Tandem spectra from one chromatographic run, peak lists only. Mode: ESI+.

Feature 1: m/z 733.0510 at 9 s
peak_mz:
131.001,149.011,167.023,377.016,602.022,622.029,644.013,697.983
Relative intensity:
24.5,14.1,11.2,21.7,8.3,100.0,45.1,10.3

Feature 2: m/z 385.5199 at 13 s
peak_mz:
131.019,137.018,143.019,144.019,152.021,155.018,161.028,162.032,173.028,174.029,175.027,182.037,201.033,203.050,204.053,205.034,205.066,223.064,241.072,265.074,266.077,277.077
Relative intensity:
10.6,5.3,33.1,10.4,5.9,13.6,25.7,11.9,24.1,10.5,6.5,7.5,5.5,100.0,13.6,7.1,33.4,11.1,7.5,18.8,5.5,7.2

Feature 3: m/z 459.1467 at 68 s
peak_mz:
151.037,203.046,313.092,331.096,431.151,459.148
Relative intensity:
5.6,5.4,20.2,8.1,5.1,100.0

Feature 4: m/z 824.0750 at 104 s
peak_mz:
203.052,205.063,644.009,645.013
Relative intensity:
100.0,10.4,62.1,5.5

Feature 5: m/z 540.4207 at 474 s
peak_mz:
102.091,123.115,124.117,283.263,284.265,340.321,341.325,342.324,366.338,540.427
Relative intensity:
7.9,12.2,3.9,26.3,8.1,100.0,25.0,4.3,9.3,28.2

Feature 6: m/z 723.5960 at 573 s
peak_mz:
625.517,723.601
Relative intensity:
0.8,100.0

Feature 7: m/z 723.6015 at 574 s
peak_mz:
723.601
Relative intensity:
100.0

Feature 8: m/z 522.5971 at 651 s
peak_mz:
190.898,522.598
Relative intensity:
4.3,100.0

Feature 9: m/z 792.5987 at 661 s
peak_mz:
792.596
Relative intensity:
100.0

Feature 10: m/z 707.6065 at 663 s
peak_mz:
190.898,203.051,705.440,705.576,707.606
Relative intensity:
0.7,1.5,0.7,1.2,100.0

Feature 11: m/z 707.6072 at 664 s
peak_mz:
203.052,705.588,707.606
Relative intensity:
1.1,4.6,100.0

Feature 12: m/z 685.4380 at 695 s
peak_mz:
683.578,685.438
Relative intensity:
5.7,100.0

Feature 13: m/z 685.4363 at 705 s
peak_mz:
685.437
Relative intensity:
100.0

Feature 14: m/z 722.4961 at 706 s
peak_mz:
439.203,495.266,496.269,551.329,552.331,607.390,608.392,609.396,663.455,664.457,665.459,685.437,686.440,687.444
Relative intensity:
1.6,9.2,2.4,11.9,4.5,10.0,4.1,1.2,8.0,3.8,1.1,100.0,26.0,1.1

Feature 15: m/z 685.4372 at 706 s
peak_mz:
685.437
Relative intensity:
100.0

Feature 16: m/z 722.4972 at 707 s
peak_mz:
439.205,495.267,496.269,551.330,552.332,553.339,607.392,608.395,609.398,663.455,664.457,665.462,685.437,686.441
Relative intensity:
1.8,11.7,3.9,15.0,4.7,1.1,14.1,6.2,1.1,10.3,5.3,1.2,100.0,25.6

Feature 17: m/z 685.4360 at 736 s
peak_mz:
173.987,685.435
Relative intensity:
2.8,100.0

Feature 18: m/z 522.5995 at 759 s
peak_mz:
381.327,522.597
Relative intensity:
4.2,100.0

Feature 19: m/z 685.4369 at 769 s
peak_mz:
123.042,685.439
Relative intensity:
4.9,100.0

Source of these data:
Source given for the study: food metagenome
Instrument: maXis
Material: beverage
Method: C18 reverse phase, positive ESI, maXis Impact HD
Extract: ethanol-water
Dataset: GFOP - Food - Plate1-26;28
